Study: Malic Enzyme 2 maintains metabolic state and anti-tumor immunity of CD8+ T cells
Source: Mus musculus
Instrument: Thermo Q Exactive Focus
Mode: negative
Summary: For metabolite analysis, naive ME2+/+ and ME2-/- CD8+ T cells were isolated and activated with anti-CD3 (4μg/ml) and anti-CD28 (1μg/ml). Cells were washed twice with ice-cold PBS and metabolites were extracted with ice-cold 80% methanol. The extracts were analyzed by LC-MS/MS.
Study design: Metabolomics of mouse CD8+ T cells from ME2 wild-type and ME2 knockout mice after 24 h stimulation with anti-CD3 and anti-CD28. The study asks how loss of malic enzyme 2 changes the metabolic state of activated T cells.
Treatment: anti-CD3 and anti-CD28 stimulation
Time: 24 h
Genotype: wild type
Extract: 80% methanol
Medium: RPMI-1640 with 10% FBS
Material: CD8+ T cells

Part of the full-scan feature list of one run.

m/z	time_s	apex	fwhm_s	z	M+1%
111.009	1012	1.8e5	33	-	-
216.997	1012	1.4e5	22	-	-
176.984	1014	8.5e5	15	-	-
198.918	1014	2.3e5	49	-	-
172.958	1015	1.5e6	6	-	-
196.995	1015	7.8e5	58	-	-
121.030	1018	1.1e6	6	-	-
106.041	1018	1.3e6	4	-	-
213.086	1018	7.5e5	13	1	8
141.015	1018	3.3e5	6	-	-
285.155	1018	2.0e5	8	-	-
91.030	1018	1.7e5	7	-	-
171.075	1019	1.7e5	19	-	-
251.042	1019	1.7e5	11	-	-
87.009	1020	2.2e5	248	-	-
216.061	1020	2.0e5	16	-	-
172.958	1021	1.7e6	6	-	-
289.072	1021	1.7e5	14	-	-
106.041	1024	1.3e6	3	-	-
83.025	1024	9.4e5	94	-	-
109.041	1024	2.7e5	6	-	-
178.984	1024	1.4e5	5	-	-
176.984	1025	7.5e5	4	-	-
76.970	1026	1.6e6	66	-	-
154.948	1027	7.0e5	40	-	-
176.936	1028	1.7e6	49	-	-
176.984	1028	8.2e5	7	-	-
158.926	1028	1.4e5	96	-	-
88.041	1029	1.9e5	132	-	-
172.958	1032	1.7e6	11	-	-
201.021	1032	3.3e5	23	-	-
274.904	1032	1.9e5	40	-	-
106.041	1035	9.1e5	4	-	-
121.030	1036	8.8e5	8	1	6
115.040	1036	7.0e5	8	-	-
155.002	1036	6.3e5	126	-	-
99.007	1037	7.7e5	131	-	-
154.948	1038	7.0e5	5	-	-
178.984	1038	1.6e5	19	-	-
106.041	1039	6.2e5	4	-	-
78.959	1040	2.1e6	9	-	-
176.984	1040	7.8e5	8	-	-
132.982	1042	5.4e5	6	-	-
176.984	1043	8.3e5	15	-	-
154.948	1043	8.1e5	9	-	-
146.966	1044	7.5e5	19	-	-
78.959	1045	2.2e6	8	-	-
202.988	1045	9.8e5	38	-	-
76.970	1046	1.6e6	17	-	-
121.030	1048	9.8e5	5	-	-
201.021	1048	3.5e5	57	-	-
115.040	1049	7.9e5	9	-	-
154.948	1050	8.1e5	4	-	-
121.030	1053	1.0e6	7	-	-
154.948	1053	8.4e5	5	-	-
78.959	1054	2.1e6	15	-	-
106.041	1054	5.1e5	5	-	-
178.984	1054	2.3e5	14	-	-
132.086	1054	2.1e5	15	-	-
271.073	1054	1.8e5	12	-	-
277.090	1054	1.7e5	14	-	-
120.021	1054	1.6e5	128	-	-
255.108	1055	8.5e5	15	-	-
166.984	1055	4.8e5	206	-	-
156.078	1055	3.8e5	14	-	-
258.082	1055	1.6e5	14	-	-
178.060	1056	4.3e5	15	1	12
176.936	1057	1.4e6	175	-	-
195.087	1057	5.6e5	13	1	11
157.087	1057	3.6e5	171	-	-
235.079	1057	2.3e5	15	-	-
174.102	1057	1.9e5	13	-	-
369.199	1057	1.4e5	8	-	-
76.970	1058	1.7e6	9	-	-
174.108	1058	8.5e5	13	1	9
179.038	1058	3.3e5	144	-	-
293.064	1058	2.7e5	11	-	-
301.051	1058	2.2e5	14	-	-
331.094	1058	2.1e5	14	-	-
171.139	1059	9.6e5	139	-	-
155.002	1059	7.3e5	23	-	-
73.030	1059	6.4e5	14	-	-
145.099	1059	2.2e6	15	1	8
121.030	1059	1.2e6	7	-	-
95.980	1059	4.7e5	361	-	-
279.922	1059	2.4e5	17	-	-
201.028	1059	1.4e5	24	-	-
76.970	1060	1.7e6	6	-	-
154.948	1061	9.1e5	6	-	-
176.984	1061	8.6e5	9	-	-
217.010	1061	1.5e5	78	-	-
146.966	1062	7.1e5	15	-	-
76.970	1063	1.8e6	7	-	-
178.984	1063	2.5e5	11	-	-
265.148	1063	2.3e5	5	-	-
115.040	1064	7.7e5	17	1	8
227.102	1064	3.1e5	16	-	-
154.948	1069	9.3e5	12	-	-
185.155	1069	2.3e5	321	-	-
83.025	1070	8.0e5	13	-	-
281.922	1071	1.4e5	92	-	-
76.970	1072	1.7e6	9	-	-
145.098	1072	1.1e6	7	-	-
178.984	1072	1.8e5	11	-	-
115.040	1073	7.1e5	7	-	-
155.002	1073	6.9e5	9	-	-
106.041	1073	5.6e5	6	-	-
109.041	1073	1.4e5	6	-	-
121.030	1074	1.0e6	11	-	-
73.030	1077	6.9e5	13	-	-
76.970	1078	1.8e6	5	-	-
146.966	1078	7.6e5	48	-	-
178.984	1078	1.9e5	15	-	-
121.030	1079	1.1e6	15	-	-
154.948	1079	9.4e5	19	-	-
115.040	1080	8.1e5	7	-	-
254.962	1081	1.4e5	55	-	-
171.103	1082	6.3e5	15	-	-
106.041	1084	1.3e6	3	1	6
83.025	1084	9.4e5	14	1	4
109.041	1084	2.9e5	5	-	-
91.030	1084	1.9e5	5	-	-
132.057	1084	1.7e5	9	-	-
148.052	1084	1.3e5	5	-	-
216.998	1085	1.5e5	24	-	-
115.040	1087	7.0e5	6	-	-
176.984	1089	7.4e5	12	-	-
96.978	1090	2.9e5	50	-	-
78.959	1091	1.7e6	28	-	-
76.970	1091	1.6e6	6	-	-
115.040	1092	7.7e5	13	-	-
178.984	1095	1.5e5	8	-	-
121.030	1097	1.0e6	21	-	-
176.984	1098	7.3e5	32	-	-
73.030	1098	6.2e5	27	-	-
172.958	1099	2.4e6	6	-	-
76.970	1099	1.6e6	31	-	-
155.002	1099	7.1e5	15	-	-
178.984	1099	1.8e5	27	-	-
83.025	1101	7.3e5	5	-	-
76.970	1101	1.6e6	3	-	-
172.958	1102	2.2e6	9	-	-
201.021	1105	2.9e5	5	-	-
106.041	1107	7.2e5	5	-	-
91.030	1107	1.7e5	3	-	-
115.040	1108	7.9e5	7	-	-
138.020	1108	5.3e5	81	-	-
154.948	1109	9.7e5	5	-	-
94.980	1113	2.1e5	6	-	-
154.948	1114	9.6e5	16	-	-
178.985	1116	1.7e5	4	-	-
78.959	1118	1.5e6	7	-	-
155.002	1118	6.7e5	11	-	-
264.947	1118	2.3e5	187	-	-
155.002	1122	7.4e5	6	-	-
254.959	1122	1.3e5	11	-	-
78.959	1123	1.6e6	16	-	-
109.041	1123	2.2e5	4	-	-
171.103	1128	7.4e5	48	-	-
178.984	1128	1.8e5	25	-	-
201.028	1129	1.7e5	28	-	-
210.960	1131	2.2e5	180	-	-
76.970	1135	1.7e6	35	-	-
106.041	1135	7.1e5	4	-	-
176.984	1135	6.2e5	15	-	-
154.948	1136	9.2e5	15	-	-
187.010	1136	4.7e5	120	-	-
155.002	1138	6.8e5	9	-	-
73.030	1139	5.6e5	8	-	-
78.959	1140	1.5e6	7	-	-
260.925	1141	4.0e5	217	-	-
174.993	1142	2.3e6	15	-	-
115.040	1142	8.5e5	20	-	-
130.088	1143	4.4e5	37	-	-
194.906	1143	1.6e5	258	-	-
236.993	1144	1.4e6	99	-	-
171.139	1144	9.4e5	237	-	-
96.978	1144	3.3e5	23	-	-
159.015	1144	3.1e5	100	-	-
132.982	1146	4.4e5	29	-	-
176.984	1147	6.6e5	11	-	-
115.040	1148	8.4e5	7	-	-
78.959	1149	1.5e6	28	-	-
154.948	1149	9.1e5	13	-	-
201.021	1149	2.5e5	10	-	-
178.984	1152	1.7e5	26	-	-
115.040	1153	8.0e5	10	-	-
236.993	1154	1.5e6	6	-	-
121.030	1154	1.0e6	5	-	-
259.928	1155	3.3e5	209	-	-
203.023	1156	1.3e6	121	-	-
154.948	1156	9.8e5	7	-	-
75.009	1157	4.6e5	143	-	-
83.025	1159	9.2e5	61	-	-
121.030	1160	1.0e6	5	-	-
201.021	1160	2.4e5	36	-	-
340.930	1162	1.7e5	105	-	-
115.040	1164	8.6e5	17	-	-
121.030	1165	1.1e6	9	-	-
73.030	1165	6.2e5	26	-	-
